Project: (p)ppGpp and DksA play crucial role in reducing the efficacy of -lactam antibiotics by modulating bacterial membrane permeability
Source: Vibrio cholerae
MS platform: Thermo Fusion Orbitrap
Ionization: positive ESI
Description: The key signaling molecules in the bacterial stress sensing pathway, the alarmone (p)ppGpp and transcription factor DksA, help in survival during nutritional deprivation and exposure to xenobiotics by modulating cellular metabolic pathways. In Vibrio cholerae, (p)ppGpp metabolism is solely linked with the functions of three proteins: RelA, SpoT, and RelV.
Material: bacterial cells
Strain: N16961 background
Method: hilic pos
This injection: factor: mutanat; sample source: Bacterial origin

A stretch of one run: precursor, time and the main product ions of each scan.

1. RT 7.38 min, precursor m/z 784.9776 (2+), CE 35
104.9929,0.10
128.9543,1.00
186.9962,0.11
268.9997,0.11
292.9611,0.94
316.9223,0.07
374.9644,0.25
398.9259,0.04
456.9678,0.30
538.9714,0.37
620.9749,0.16

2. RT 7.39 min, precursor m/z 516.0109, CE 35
104.9930,1.00
105.9962,0.12
128.9542,0.13
186.9964,0.72
187.9996,0.19
268.9998,0.81
270.0031,0.42
292.9609,0.05

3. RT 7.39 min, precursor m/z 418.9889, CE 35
90.9772,0.10
104.9930,1.00
172.9804,0.12
186.9962,0.62
254.9838,0.13
268.9995,0.15

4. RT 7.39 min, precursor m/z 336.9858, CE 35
90.9771,0.13
104.9930,1.00
172.9804,0.15
186.9961,0.50
254.9837,0.06
268.9995,0.04

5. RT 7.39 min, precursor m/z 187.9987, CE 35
104.9929,1.00
105.9962,0.79

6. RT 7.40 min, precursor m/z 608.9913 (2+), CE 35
104.9930,0.98
128.9543,1.00
186.9963,0.95
268.9996,0.69
270.0030,0.04
292.9610,0.99
293.9644,0.05
374.9644,0.26
433.0068,0.04
456.9678,0.21
538.9713,0.24
620.9749,0.19
702.9778,0.11
784.9821,0.04

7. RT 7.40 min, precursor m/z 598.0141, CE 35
104.9930,1.00
105.9962,0.10
128.9541,0.04
186.9963,0.78
187.9995,0.19
268.9997,0.93
270.0031,0.37
351.0030,0.05
352.0063,0.03
433.0064,0.10
434.0099,0.10

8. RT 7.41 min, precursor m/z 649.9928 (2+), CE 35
104.9930,0.97
128.9542,0.86
186.9962,0.97
268.9996,0.75
270.0029,0.04
292.9610,1.00
293.9642,0.04
374.9643,0.27
433.0066,0.05
456.9677,0.21
538.9711,0.20
620.9747,0.16
702.9778,0.10
784.9812,0.06

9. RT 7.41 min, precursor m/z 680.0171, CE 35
104.9930,0.95
105.9962,0.09
186.9963,0.96
187.9995,0.21
268.9998,1.00
270.0031,0.38
351.0031,0.11
352.0065,0.06
433.0065,0.33
434.0099,0.33
515.0101,0.04
516.0137,0.05

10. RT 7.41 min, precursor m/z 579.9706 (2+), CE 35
104.9929,0.54
128.9542,1.00
186.9962,0.48
234.9187,0.18
268.9995,0.32
292.9609,0.43
316.9222,0.62
374.9643,0.08
398.9257,0.28
456.9677,0.06
480.9292,0.18
538.9717,0.07
562.9327,0.12
644.9357,0.12

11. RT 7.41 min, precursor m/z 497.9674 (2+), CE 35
104.9929,0.21
128.9542,1.00
186.9961,0.17
234.9188,0.14
268.9995,0.10
292.9609,0.32
316.9223,0.26
374.9641,0.07
398.9255,0.10
456.9676,0.06
480.9295,0.07
538.9709,0.05
562.9328,0.06

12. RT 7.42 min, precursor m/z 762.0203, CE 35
104.9930,0.87
105.9962,0.08
186.9963,0.91
187.9995,0.18
268.9998,1.00
270.0031,0.35
351.0030,0.09
352.0064,0.04
433.0065,0.36
434.0099,0.32
515.0101,0.10
516.0134,0.11

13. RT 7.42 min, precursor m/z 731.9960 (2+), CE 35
104.9929,0.80
128.9541,0.66
186.9962,0.89
268.9996,1.00
270.0030,0.05
292.9609,0.89
351.0031,0.05
374.9643,0.25
433.0064,0.16
456.9677,0.22
538.9712,0.19
620.9747,0.12
702.9778,0.09
784.9818,0.06

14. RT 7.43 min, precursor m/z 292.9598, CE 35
62.9821,0.03
128.9541,1.00

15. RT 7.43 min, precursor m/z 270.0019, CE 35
104.9930,1.00
105.9962,0.42
186.9961,0.07
187.9995,0.11

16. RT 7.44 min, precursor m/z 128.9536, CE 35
61.9743,0.17
62.9821,0.60
128.9541,1.00

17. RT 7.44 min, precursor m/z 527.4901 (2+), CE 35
104.9929,0.63
128.9543,1.00
186.9962,0.56
187.9995,0.04
268.9995,0.38
270.0029,0.04
292.9609,0.64
293.9643,0.05
316.9222,0.06
374.9642,0.17
456.9677,0.16
538.9711,0.15
539.9749,0.03
620.9745,0.06

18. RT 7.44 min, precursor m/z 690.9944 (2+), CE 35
104.9930,1.00
128.9542,0.81
186.9963,1.00
268.9996,0.91
292.9610,1.00
293.9644,0.05
316.9223,0.05
374.9644,0.28
433.0066,0.08
456.9678,0.23
538.9713,0.20
620.9747,0.14
702.9783,0.11
784.9819,0.07

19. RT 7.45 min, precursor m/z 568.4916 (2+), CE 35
104.9930,0.75
128.9543,1.00
186.9963,0.69
187.9995,0.04
268.9996,0.48
270.0030,0.04
292.9610,0.74
293.9644,0.06
316.9222,0.09
374.9643,0.19
456.9677,0.16
538.9713,0.17
620.9748,0.11
702.9779,0.04

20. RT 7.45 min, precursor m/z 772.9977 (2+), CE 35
104.9929,0.66
128.9541,0.60
186.9962,0.80
268.9996,1.00
292.9608,0.83
316.9224,0.07
351.0029,0.06
374.9642,0.23
433.0064,0.23
456.9677,0.19
515.0099,0.06
538.9710,0.17
620.9746,0.11
702.9775,0.07

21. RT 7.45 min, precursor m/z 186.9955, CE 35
104.9930,1.00

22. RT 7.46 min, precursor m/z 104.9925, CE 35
57.0670,0.09
64.0162,1.00
94.0486,0.08
104.9928,0.53

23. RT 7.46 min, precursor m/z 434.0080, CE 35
104.9930,1.00
105.9962,0.15
186.9963,0.55
187.9996,0.21
268.9996,0.19
270.0030,0.15

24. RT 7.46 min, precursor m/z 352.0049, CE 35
104.9930,1.00
105.9962,0.24
186.9963,0.48
187.9996,0.31
268.9996,0.05
270.0030,0.09

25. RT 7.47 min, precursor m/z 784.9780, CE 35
104.9929,0.07
128.9543,1.00
186.9962,0.06
268.9997,0.05
292.9612,0.54
316.9223,0.05
374.9645,0.19
456.9679,0.20
538.9714,0.14

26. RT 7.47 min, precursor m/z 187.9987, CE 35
104.9929,1.00
105.9962,0.75

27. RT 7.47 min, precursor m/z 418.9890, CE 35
90.9772,0.09
104.9930,1.00
172.9805,0.13
186.9962,0.62
254.9838,0.14
268.9996,0.16

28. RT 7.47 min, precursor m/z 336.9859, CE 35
90.9772,0.13
104.9930,1.00
172.9804,0.15
186.9962,0.50
254.9837,0.06
268.9995,0.03

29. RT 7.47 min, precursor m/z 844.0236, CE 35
104.9929,0.74
105.9963,0.07
128.9541,0.04
186.9963,0.88
187.9996,0.16
268.9997,1.00
270.0031,0.29
351.0031,0.10
352.0065,0.05
433.0066,0.47
434.0100,0.35
515.0101,0.20
516.0135,0.22

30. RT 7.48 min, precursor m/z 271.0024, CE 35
62.9822,1.00
104.9929,0.41
105.9962,0.05
106.9971,0.18
128.9541,0.18
144.9854,0.18
189.0004,0.05

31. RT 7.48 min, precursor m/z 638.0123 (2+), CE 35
104.9929,0.50
128.9541,0.07
144.9281,0.09
186.9962,0.73
268.9997,1.00
270.0028,0.05
292.9610,0.04
308.9352,0.03
351.0031,0.08
433.0066,0.36
515.0099,0.19

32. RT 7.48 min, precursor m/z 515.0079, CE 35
104.9930,0.89
186.9964,0.73
269.0000,1.00
351.0033,0.03

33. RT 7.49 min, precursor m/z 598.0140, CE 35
104.9930,1.00
105.9962,0.10
128.9542,0.06
186.9964,0.82
187.9996,0.19
268.9998,0.97
270.0031,0.39
351.0030,0.05
352.0067,0.04
433.0067,0.11
434.0101,0.10

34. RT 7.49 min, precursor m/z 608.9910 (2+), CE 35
104.9929,0.87
128.9542,1.00
186.9962,0.88
234.9187,0.04
268.9996,0.65
270.0033,0.03
292.9609,0.91
293.9637,0.04
316.9224,0.10
374.9643,0.24
456.9678,0.19
538.9714,0.20
620.9746,0.17
702.9783,0.10

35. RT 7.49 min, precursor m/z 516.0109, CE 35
104.9930,1.00
105.9962,0.12
128.9541,0.19
186.9963,0.68
187.9995,0.18
268.9997,0.80
270.0030,0.40
292.9608,0.07

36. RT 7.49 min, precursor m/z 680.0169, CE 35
104.9929,0.93
105.9962,0.10
128.9541,0.08
186.9962,0.95
187.9995,0.23
268.9997,1.00
270.0031,0.40
351.0029,0.10
352.0063,0.06
433.0066,0.32
434.0099,0.32
515.0108,0.04
516.0137,0.05

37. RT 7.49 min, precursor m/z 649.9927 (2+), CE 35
104.9929,1.00
128.9541,0.88
186.9962,0.98
268.9996,0.85
270.0030,0.04
292.9609,0.94
293.9641,0.04
374.9644,0.26
433.0069,0.06
456.9675,0.23
538.9715,0.19
620.9750,0.17
702.9777,0.12
784.9813,0.05

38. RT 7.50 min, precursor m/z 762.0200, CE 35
104.9929,0.87
105.9963,0.09
128.9542,0.12
186.9962,0.88
187.9996,0.19
268.9997,1.00
270.0031,0.36
351.0029,0.10
352.0065,0.05
433.0067,0.40
434.0099,0.36
515.0101,0.10
516.0137,0.13

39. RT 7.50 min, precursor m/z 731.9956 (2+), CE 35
104.9929,0.83
128.9541,0.81
186.9962,1.00
268.9996,0.97
270.0028,0.05
292.9610,0.84
316.9223,0.08
374.9642,0.24
422.8867,0.04
433.0063,0.19
456.9680,0.21
538.9709,0.18
620.9752,0.12
702.9787,0.08

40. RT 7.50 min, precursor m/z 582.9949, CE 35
90.9771,0.05
104.9929,0.99
128.9541,0.20
172.9805,0.09
186.9962,0.88
254.9839,0.35
268.9996,1.00
336.9875,0.03
351.0026,0.05
418.9906,0.09
433.0064,0.09

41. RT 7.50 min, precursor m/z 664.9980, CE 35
90.9772,0.04
104.9929,0.86
128.9542,0.16
144.9282,0.03
172.9803,0.07
186.9962,0.94
254.9839,0.22
268.9996,1.00
336.9871,0.04
351.0030,0.11
418.9908,0.23
433.0066,0.35
500.9941,0.04

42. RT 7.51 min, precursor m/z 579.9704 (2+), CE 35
104.9929,0.48
128.9541,1.00
186.9962,0.42
234.9189,0.15
268.9996,0.28
292.9609,0.39
316.9222,0.54
374.9644,0.07
398.9259,0.24
456.9676,0.06
480.9295,0.14
538.9714,0.06
562.9332,0.10
644.9367,0.11

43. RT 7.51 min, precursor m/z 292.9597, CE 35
128.9542,1.00

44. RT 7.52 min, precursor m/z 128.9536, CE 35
61.9743,0.16
62.9822,0.56
128.9541,1.00

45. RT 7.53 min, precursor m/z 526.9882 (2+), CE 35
104.9925,0.08
128.9541,0.65
186.9959,0.10
234.9187,0.16
250.9498,0.08
268.9995,0.07
280.5445,0.03
292.9606,0.11
316.9218,0.15
340.8600,0.05
340.8835,1.00
358.8937,0.04
398.9259,0.05
645.1485,0.03

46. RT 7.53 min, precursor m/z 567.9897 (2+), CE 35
65.0930,0.30
104.9928,0.55
126.6451,0.30
128.9539,1.00
144.9274,0.47
157.7552,0.32
186.9958,0.36
292.9606,0.35
340.8832,0.68
380.8759,0.59
446.8486,0.65
617.1914,0.35
687.4106,0.33
912.2758,0.35

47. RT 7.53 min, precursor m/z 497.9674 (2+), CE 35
67.1615,0.10
84.3693,0.09
87.2636,0.08
128.9540,1.00
144.9278,0.10
155.8520,0.09
234.9191,0.14
250.9501,0.26
274.9114,0.18
292.9600,0.11
316.9233,0.14
332.8708,0.11
332.8952,0.09
367.4616,0.08

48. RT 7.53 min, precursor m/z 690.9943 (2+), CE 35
63.5699,0.09
128.9540,0.42
316.9228,0.25
340.8838,0.22
380.8761,0.16
403.5689,0.09
446.8487,1.00
462.8797,0.16
504.8059,0.40
647.1885,0.09
913.3210,0.09
962.5043,0.10
978.1583,0.11
1264.0818,0.09

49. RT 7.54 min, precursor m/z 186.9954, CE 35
104.9930,1.00

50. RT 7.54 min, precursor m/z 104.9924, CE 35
64.0160,1.00
66.0287,0.41
85.9176,0.27
104.9925,0.44

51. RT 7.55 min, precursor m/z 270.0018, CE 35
50.8960,0.04
62.9820,0.12
83.0285,0.04
102.0342,0.04
104.9928,1.00
105.9962,0.39
106.0301,0.03
128.9538,0.15
130.8224,0.04
186.9960,0.07
187.9995,0.09

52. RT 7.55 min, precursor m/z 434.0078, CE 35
104.9927,1.00
105.9958,0.34
114.0217,0.30
119.0918,0.32
128.9539,0.43
144.9276,0.45
186.9963,0.76
206.1422,0.36
249.8987,0.41
270.0030,0.36
297.0469,0.30
367.8762,0.31
413.9644,0.31
431.4660,0.31

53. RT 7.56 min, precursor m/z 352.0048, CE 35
65.8962,0.14
104.9928,1.00
105.9959,0.29
124.8694,0.14
128.9540,0.23
162.9019,0.12
186.9962,0.37
187.9996,0.40
220.9042,0.14

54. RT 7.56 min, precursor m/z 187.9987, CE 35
70.9961,0.10
97.0520,0.10
104.9929,1.00
105.9962,0.69
110.9935,0.09
111.9120,0.10
116.8758,0.09
149.9611,0.10
152.0410,0.11

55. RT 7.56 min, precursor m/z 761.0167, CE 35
72.0207,0.86
79.0363,0.80
166.0571,0.77
204.9162,0.77
282.8289,0.81
339.1055,1.00
350.8586,0.81
373.1942,0.83
389.8191,0.90
401.8752,0.87
453.3880,0.78
531.8364,0.84
623.9783,0.92
690.8832,0.81

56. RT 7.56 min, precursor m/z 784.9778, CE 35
53.0816,0.59
66.9536,0.67
144.9281,1.00
206.2328,0.65
251.0979,0.65
391.8038,0.64
395.3887,0.77
583.6494,0.65
750.9604,0.61

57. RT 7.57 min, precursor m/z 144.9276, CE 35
62.9820,0.30
72.0446,0.10
97.0575,0.08
98.0727,0.08
144.9280,1.00

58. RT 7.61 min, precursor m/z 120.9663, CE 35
50.1322,0.88
54.1441,0.80
57.9487,0.81
61.7423,0.81
63.4301,0.79
70.2378,0.93
74.2304,0.86
75.8315,0.77
79.5370,0.83
80.0499,0.91
80.7233,0.87
103.2598,0.97
113.2344,1.00
116.6920,0.89

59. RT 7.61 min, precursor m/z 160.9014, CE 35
53.0906,0.13
54.0260,0.12
60.1086,0.15
66.9118,0.12
71.7950,0.13
79.6391,0.13
109.5958,0.13
147.3894,0.12
160.9021,1.00

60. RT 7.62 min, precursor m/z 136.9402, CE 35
70.8914,0.36
81.0702,1.00

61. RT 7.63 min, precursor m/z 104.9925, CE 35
62.9619,0.89
76.0086,0.93
88.0187,0.98
91.1071,1.00

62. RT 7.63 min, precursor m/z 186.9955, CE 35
52.7138,0.03
53.7087,0.04
59.9814,0.03
62.3542,0.03
67.6658,0.03
90.4599,0.03
93.2011,0.03
98.7342,0.04
104.9928,1.00
128.9540,0.13
156.7577,0.04

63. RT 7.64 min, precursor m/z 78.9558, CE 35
51.6861,0.50
57.3795,0.52
63.9981,1.00
72.0385,0.52
75.8582,0.62

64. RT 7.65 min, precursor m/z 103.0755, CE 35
59.2161,0.75
60.0447,0.94
63.1946,0.69
67.1301,0.74
86.0969,1.00

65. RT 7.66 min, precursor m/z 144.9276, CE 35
102.0869,0.16
102.9977,0.20
134.0969,0.17
144.9280,1.00

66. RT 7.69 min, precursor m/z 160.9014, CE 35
52.2426,0.15
59.8887,0.15
62.9907,0.15
66.6678,0.16
66.7026,0.19
67.2529,0.19
160.9020,1.00

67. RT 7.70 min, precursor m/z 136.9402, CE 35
81.0703,1.00
119.0355,0.80

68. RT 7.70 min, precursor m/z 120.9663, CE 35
60.0097,1.00
65.3508,0.91
69.4892,0.89
82.4971,0.95
86.4067,0.86
97.8641,0.86

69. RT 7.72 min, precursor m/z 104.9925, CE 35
53.4447,0.74
57.4040,0.96
58.9257,0.71
64.0421,0.84
65.1541,0.66
74.2128,0.82
81.5096,1.00
84.3802,0.82
88.7441,0.90
101.8896,0.80

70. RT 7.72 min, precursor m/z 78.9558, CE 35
52.5333,0.61
54.6176,0.67
59.1286,0.59
63.9980,1.00
66.3522,0.52
67.0172,0.52

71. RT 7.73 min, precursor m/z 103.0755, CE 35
52.2876,0.61
52.4442,0.47
56.3304,0.57
58.9201,0.59
80.7653,0.66
86.0968,1.00
86.8221,0.71
95.1571,0.65

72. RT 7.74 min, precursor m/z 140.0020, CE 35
50.9962,0.50
69.0338,1.00
120.9906,0.40

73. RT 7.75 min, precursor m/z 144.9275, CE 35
72.0447,0.30
128.0758,0.26
137.8282,0.28
143.1390,0.37
144.9281,1.00

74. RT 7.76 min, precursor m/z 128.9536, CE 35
62.9820,0.49
78.9264,0.21
86.0475,0.23
125.0988,0.21
128.9539,1.00

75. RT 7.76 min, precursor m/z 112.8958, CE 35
53.1229,0.64
56.7370,0.69
57.5626,0.63
57.6375,0.71
72.0812,1.00
72.2085,0.59
77.2404,0.58
83.5461,0.65
96.9574,0.65

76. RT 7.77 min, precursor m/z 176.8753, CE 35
51.3537,0.29
53.1641,0.30
124.9926,0.29
127.7156,0.27
143.6698,0.29
145.7932,0.31
147.8603,0.29
176.8761,1.00

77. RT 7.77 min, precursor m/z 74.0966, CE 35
50.5651,0.15
53.3973,0.12
54.6883,0.14
56.7640,0.14
60.0834,0.14
60.0854,0.15
61.7998,0.13
65.4014,0.14
69.6312,0.14
74.0969,1.00

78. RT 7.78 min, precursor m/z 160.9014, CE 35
53.7501,0.20
58.9665,0.17
65.8196,0.16
83.9612,0.19
99.2486,0.18
100.5007,0.18
100.7586,0.18
127.3021,0.21
160.9021,1.00

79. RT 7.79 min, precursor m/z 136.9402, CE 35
81.0703,1.00
84.9318,0.41
95.9557,0.41
98.8752,0.37
103.0554,0.40
114.9859,0.42
119.0357,0.86

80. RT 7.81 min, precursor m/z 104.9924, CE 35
63.3680,0.88
101.5420,0.88
102.5796,0.91
102.6130,1.00
102.6169,0.89

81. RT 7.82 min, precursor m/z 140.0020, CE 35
50.5184,0.52
55.5181,0.48
57.2684,0.47
59.9305,0.57
67.2832,0.50
69.0339,1.00
93.7259,0.55
94.2423,0.54
119.6821,0.56

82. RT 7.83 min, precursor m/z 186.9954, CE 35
70.0656,0.54
88.0222,0.42
100.0758,0.56
104.9927,1.00
110.9094,0.32
117.0959,0.35
150.8380,0.37
152.1832,0.38

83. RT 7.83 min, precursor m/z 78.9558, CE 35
60.0900,0.74
60.7371,0.78
63.9980,1.00

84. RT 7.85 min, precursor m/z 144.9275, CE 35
66.2982,0.34
67.1020,0.33
79.2687,0.39
81.2954,0.40
100.8146,0.37
144.9281,1.00

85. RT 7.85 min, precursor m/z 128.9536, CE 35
62.9821,1.00
72.0773,0.46
106.8706,0.46
128.9541,0.61

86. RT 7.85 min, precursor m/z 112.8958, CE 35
51.4613,0.33
51.7206,0.33
60.5616,0.43
60.5786,0.39
72.0811,1.00
72.5581,0.33
83.4226,0.33
86.6064,0.43
94.7011,0.31
108.3212,0.33
109.8209,0.31

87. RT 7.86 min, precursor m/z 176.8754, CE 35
85.8643,0.24
118.0988,0.23
130.1502,0.26
176.8759,1.00

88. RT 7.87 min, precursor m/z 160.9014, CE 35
59.5396,0.19
66.2468,0.18
67.3256,0.15
71.5914,0.15
133.0987,0.17
160.9023,1.00

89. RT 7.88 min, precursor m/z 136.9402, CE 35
58.0030,0.41
81.0703,1.00
82.9576,0.43
125.1356,0.38
133.1538,0.42

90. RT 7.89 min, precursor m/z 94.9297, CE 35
56.9698,0.92
57.6106,0.91
62.2938,0.84
77.7409,0.92
81.2467,0.88
90.0511,1.00

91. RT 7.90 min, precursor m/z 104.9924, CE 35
50.3500,0.81
50.5537,0.89
52.7949,0.92
54.4578,0.80
57.8955,0.75
62.1463,0.82
62.4735,1.00
66.3643,0.84
71.1986,0.75
81.0299,0.84
86.8490,0.95
91.8272,0.76
